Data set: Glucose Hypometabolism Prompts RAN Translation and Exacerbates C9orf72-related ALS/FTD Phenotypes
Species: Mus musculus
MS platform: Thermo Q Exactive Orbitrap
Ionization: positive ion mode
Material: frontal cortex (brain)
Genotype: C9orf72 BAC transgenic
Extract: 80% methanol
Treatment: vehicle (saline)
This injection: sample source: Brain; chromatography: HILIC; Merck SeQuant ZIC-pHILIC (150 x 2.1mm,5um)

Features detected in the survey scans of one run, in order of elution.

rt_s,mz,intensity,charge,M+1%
432,314.054,2.9e4,-,-
432,201.123,2.8e4,-,-
432,290.054,2.5e4,-,-
432,441.269,2.5e4,-,-
432,257.099,2.3e4,-,-
434,84.044,6.6e4,-,-
434,169.097,4.8e4,-,-
434,193.143,3.8e4,-,-
434,185.092,3.7e4,-,-
434,119.060,2.9e4,-,-
434,261.155,2.8e4,-,-
435,145.049,1.4e5,-,-
435,227.138,7.8e4,-,-
435,752.145,2.8e4,-,-
435,300.106,2.7e4,-,-
435,176.065,2.5e4,-,-
435,167.117,2.4e4,-,-
436,116.070,3.5e5,1,6
436,730.165,1.8e5,1,30
436,270.148,1.0e5,-,-
436,348.169,5.0e4,-,-
436,163.073,3.8e4,-,-
436,354.284,2.4e4,-,-
436,133.076,2.3e4,-,-
438,127.086,2.8e5,1,7
438,135.091,1.6e5,-,-
438,206.039,9.2e4,-,-
438,130.122,7.8e4,-,-
438,178.086,7.4e4,-,-
438,132.065,3.9e4,-,-
438,187.057,3.7e4,-,-
438,170.081,3.4e4,-,-
439,196.108,1.9e5,1,13
439,226.143,5.6e4,-,-
439,126.091,4.7e4,-,-
439,162.070,4.2e4,-,-
439,85.039,3.7e4,-,-
439,100.050,2.6e4,-,-
439,163.125,2.5e4,-,-
439,76.039,2.4e4,-,-
440,164.107,2.3e5,1,8
440,185.064,7.4e4,-,-
441,217.096,6.5e4,-,-
443,194.102,9.7e4,-,-
443,247.003,3.4e4,-,-
444,172.079,6.2e4,-,-
445,126.066,1.5e5,-,-
445,316.222,5.0e4,-,-
445,246.157,3.2e4,-,-
445,217.104,2.4e4,-,-
447,258.108,3.1e5,1,11
447,115.123,2.7e4,-,-
447,211.996,2.4e4,-,-
448,90.091,3.5e5,-,-
448,365.127,1.2e5,1,23
448,136.087,5.2e4,-,-
448,199.118,3.6e4,-,-
449,348.077,4.2e4,-,-
449,142.063,3.1e4,-,-
449,184.144,2.9e4,-,-
449,83.063,2.8e4,-,-
449,304.007,2.6e4,-,-
451,204.086,1.3e5,-,-
451,222.097,8.9e4,-,-
451,130.061,3.6e4,-,-
451,96.064,3.6e4,-,-
451,213.159,2.6e4,-,-
451,288.056,2.4e4,-,-
452,159.091,7.6e4,-,-
452,204.133,6.8e4,-,-
452,139.017,5.2e4,-,-
452,212.149,4.8e4,-,-
452,348.065,3.8e4,-,-
452,265.176,3.2e4,-,-
453,367.142,4.6e5,1,18
453,282.048,2.0e5,-,-
453,146.060,1.1e5,-,-
453,246.079,6.2e4,-,-
453,357.151,6.1e4,-,-
453,113.047,5.9e4,-,-
453,162.112,4.6e4,-,-
453,512.173,4.5e4,-,-
453,153.077,4.0e4,-,-
453,509.159,3.7e4,-,-
453,136.021,3.3e4,-,-
453,132.080,3.1e4,-,-
453,170.060,2.9e4,-,-
453,127.061,2.5e4,-,-
454,158.081,1.9e5,-,-
454,150.053,1.5e5,-,-
454,249.060,1.1e5,-,-
454,245.089,9.9e4,-,-
454,250.050,6.9e4,-,-
454,385.255,6.3e4,-,-
454,118.065,5.5e4,-,-
454,307.100,3.2e4,-,-
454,441.269,2.4e4,-,-
454,303.064,2.4e4,-,-
456,208.063,1.2e5,-,-
456,144.080,7.0e4,-,-
456,144.065,6.6e4,-,-
456,230.045,4.6e4,-,-
456,311.034,4.6e4,-,-
456,162.008,4.3e4,-,-
456,270.057,3.3e4,-,-
456,276.143,3.1e4,-,-
456,112.054,2.7e4,-,-
456,251.138,2.7e4,-,-
456,352.010,2.5e4,-,-
456,138.066,2.3e4,-,-
457,244.079,4.3e5,-,-
457,455.179,8.8e4,-,-
457,191.085,7.6e4,-,-
457,175.107,5.8e4,-,-
457,285.105,4.9e4,-,-
457,217.068,4.3e4,-,-
457,122.060,4.2e4,-,-
457,127.050,4.0e4,-,-
457,226.047,3.0e4,-,-
457,161.117,3.0e4,-,-
457,276.024,2.8e4,-,-
457,250.128,2.8e4,-,-
457,254.030,2.7e4,-,-
457,140.070,2.6e4,-,-
457,130.065,2.5e4,-,-
458,224.112,1.4e5,-,-
458,294.154,1.4e5,1,17
458,246.094,1.2e5,-,-
458,190.107,1.0e5,-,-
458,216.079,7.6e4,-,-
458,308.086,5.2e4,-,-
458,239.102,4.8e4,-,-
458,145.133,4.1e4,-,-
458,289.052,4.1e4,-,-
458,165.102,4.0e4,-,-
458,176.091,3.8e4,-,-
458,97.039,3.0e4,-,-
458,234.014,2.8e4,-,-
458,359.037,2.7e4,-,-
458,163.139,2.6e4,-,-
458,268.165,2.5e4,-,-
458,337.055,2.4e4,-,-
459,194.022,2.0e5,-,-
459,150.112,1.8e5,-,-
459,283.139,1.6e5,1,18
459,150.063,1.4e5,-,-
459,181.097,5.3e4,-,-
459,117.066,4.3e4,-,-
459,232.048,4.0e4,-,-
459,228.232,3.9e4,-,-
459,89.071,3.2e4,-,-
459,150.068,3.0e4,-,-
459,188.091,2.7e4,-,-
461,174.038,5.2e4,-,-
461,227.113,4.6e4,-,-
461,219.079,3.8e4,-,-
461,189.123,3.8e4,-,-
461,207.159,3.3e4,-,-
461,160.108,3.2e4,-,-
461,234.169,2.6e4,-,-
461,178.107,2.4e4,-,-
462,309.137,7.3e4,-,-
463,168.065,1.8e5,-,-
463,203.102,1.1e5,-,-
463,262.175,1.0e5,-,-
463,153.102,3.9e4,-,-
463,352.123,3.0e4,-,-
463,180.032,2.8e4,-,-
465,129.102,1.2e5,-,-
465,165.113,5.1e4,-,-
465,111.091,3.7e4,-,-
465,210.112,3.5e4,-,-
465,106.065,3.5e4,-,-
465,108.057,2.4e4,-,-
466,196.096,7.8e4,-,-
466,104.992,7.5e4,-,-
466,195.113,5.4e4,-,-
466,186.076,4.6e4,-,-
466,212.114,3.3e4,-,-
466,428.203,3.2e4,-,-
466,329.005,2.9e4,-,-
466,134.081,2.5e4,-,-
467,222.004,1.9e5,-,-
467,148.060,1.7e5,-,-
467,199.038,9.8e4,-,-
467,206.027,5.3e4,-,-
467,146.019,5.0e4,-,-
467,143.118,3.7e4,-,-
467,160.133,3.5e4,-,-
467,244.932,2.4e4,-,-
469,128.953,2.0e5,-,-
469,151.096,1.9e5,-,-
469,227.086,1.3e5,-,-
469,150.077,1.2e5,-,-
469,154.133,1.2e5,-,-
469,148.042,9.7e4,-,-
469,173.078,5.9e4,-,-
469,322.909,5.0e4,-,-
469,288.202,3.1e4,-,-
469,283.116,3.1e4,-,-
